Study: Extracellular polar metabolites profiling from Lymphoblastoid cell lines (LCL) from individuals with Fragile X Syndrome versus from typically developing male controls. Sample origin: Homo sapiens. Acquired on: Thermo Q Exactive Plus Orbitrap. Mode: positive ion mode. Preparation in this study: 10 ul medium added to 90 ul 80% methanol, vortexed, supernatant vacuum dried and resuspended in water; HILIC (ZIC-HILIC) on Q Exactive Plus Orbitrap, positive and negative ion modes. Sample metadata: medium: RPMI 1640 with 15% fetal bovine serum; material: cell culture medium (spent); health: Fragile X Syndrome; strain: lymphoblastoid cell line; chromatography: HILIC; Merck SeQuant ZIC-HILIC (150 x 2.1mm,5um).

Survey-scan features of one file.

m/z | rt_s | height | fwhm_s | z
180.138 | 580 | 3.8e4 | 26 | -
123.092 | 580 | 3.8e4 | 19 | -
106.050 | 580 | 3.3e4 | 17 | -
454.816 | 580 | 3.0e4 | 13 | -
120.966 | 581 | 8.8e4 | 39 | -
167.081 | 581 | 8.8e4 | 115 | -
391.883 | 581 | 4.9e4 | 23 | -
172.169 | 581 | 4.8e4 | 167 | -
198.080 | 581 | 4.2e4 | 13 | -
358.233 | 581 | 3.8e4 | 23 | -
215.103 | 581 | 3.2e4 | 10 | -
223.074 | 582 | 8.7e4 | 10 | -
154.086 | 582 | 8.5e4 | 23 | -
381.951 | 582 | 7.2e4 | 35 | -
155.081 | 582 | 6.0e4 | 54 | -
165.139 | 582 | 2.7e4 | 14 | -
247.140 | 584 | 1.7e5 | 13 | -
482.806 | 584 | 9.4e4 | 25 | -
335.931 | 584 | 9.2e4 | 38 | -
353.137 | 584 | 5.9e4 | 10 | -
89.073 | 584 | 4.1e4 | 22 | -
218.943 | 584 | 3.7e4 | 9 | -
133.101 | 584 | 3.4e4 | 12 | -
175.119 | 585 | 4.9e4 | 20 | -
150.091 | 585 | 4.8e4 | 45 | -
392.881 | 585 | 4.5e4 | 29 | -
186.076 | 585 | 3.8e4 | 22 | -
146.117 | 585 | 3.5e4 | 19 | -
685.202 | 585 | 3.1e4 | 7 | -
173.165 | 587 | 6.7e4 | 70 | -
206.102 | 587 | 6.3e4 | 14 | -
86.084 | 587 | 5.4e4 | 39 | -
186.112 | 587 | 4.0e4 | 16 | -
358.876 | 588 | 2.1e5 | 40 | -
403.083 | 588 | 7.6e4 | 10 | -
684.201 | 588 | 3.7e4 | 33 | -
338.901 | 588 | 3.1e4 | 13 | -
131.118 | 590 | 3.6e5 | 24 | -
110.060 | 590 | 2.1e5 | 52 | -
74.095 | 590 | 9.1e4 | 40 | -
162.076 | 590 | 6.3e4 | 32 | -
294.905 | 590 | 5.1e4 | 23 | -
158.922 | 590 | 4.1e4 | 19 | -
150.112 | 590 | 3.1e4 | 10 | -
198.112 | 593 | 3.6e4 | 7 | -
163.123 | 593 | 3.2e4 | 13 | -
104.118 | 594 | 1.7e5 | 19 | -
240.924 | 594 | 8.1e4 | 27 | -
414.863 | 594 | 7.3e4 | 36 | -
436.865 | 594 | 7.1e4 | 29 | -
104.100 | 595 | 3.2e5 | 12 | -
291.118 | 595 | 3.0e5 | 16 | -
104.141 | 595 | 3.0e5 | 16 | -
418.842 | 595 | 5.8e4 | 32 | -
360.883 | 595 | 4.8e4 | 12 | -
213.160 | 595 | 4.4e4 | 54 | -
218.984 | 595 | 4.4e4 | 52 | -
97.055 | 595 | 3.9e4 | 16 | -
140.107 | 597 | 7.3e4 | 110 | -
172.097 | 597 | 6.6e4 | 78 | -
130.162 | 597 | 6.3e4 | 12 | -
259.190 | 597 | 5.8e4 | 64 | -
380.857 | 598 | 2.1e5 | 29 | -
413.865 | 598 | 9.4e4 | 33 | -
173.128 | 598 | 8.3e4 | 17 | -
171.153 | 598 | 5.2e4 | 9 | -
203.102 | 598 | 4.2e4 | 16 | -
228.086 | 600 | 1.9e5 | 12 | -
196.064 | 600 | 7.5e4 | 33 | -
278.880 | 600 | 6.3e4 | 57 | -
174.131 | 600 | 6.0e4 | 30 | -
217.118 | 600 | 5.6e4 | 10 | -
138.091 | 600 | 5.1e4 | 145 | -
183.975 | 601 | 8.1e4 | 54 | -
379.915 | 601 | 7.1e4 | 43 | -
273.108 | 601 | 6.5e4 | 17 | -
213.094 | 601 | 5.4e4 | 12 | -
174.149 | 601 | 5.2e4 | 30 | -
212.212 | 601 | 4.7e4 | 27 | -
922.107 | 601 | 4.5e4 | 13 | -
262.907 | 603 | 3.7e5 | 58 | -
236.957 | 603 | 2.1e5 | 74 | -
278.909 | 603 | 1.2e5 | 30 | -
182.084 | 603 | 6.4e4 | 13 | -
298.092 | 603 | 5.8e4 | 13 | -
266.109 | 603 | 5.4e4 | 28 | -
225.085 | 603 | 4.8e4 | 10 | -
210.196 | 603 | 4.5e4 | 83 | -
142.050 | 603 | 4.1e4 | 17 | -
109.064 | 604 | 1.3e5 | 27 | -
238.952 | 604 | 8.6e4 | 28 | -
124.040 | 604 | 6.6e4 | 17 | -
88.095 | 604 | 6.5e4 | 54 | -
150.055 | 604 | 4.4e4 | 13 | -
402.839 | 606 | 8.4e4 | 30 | -
224.111 | 606 | 7.3e4 | 109 | -
485.289 | 606 | 6.1e4 | 115 | -
180.904 | 606 | 5.1e4 | 44 | -
200.201 | 606 | 4.7e4 | 61 | -
83.050 | 606 | 4.2e4 | 53 | -
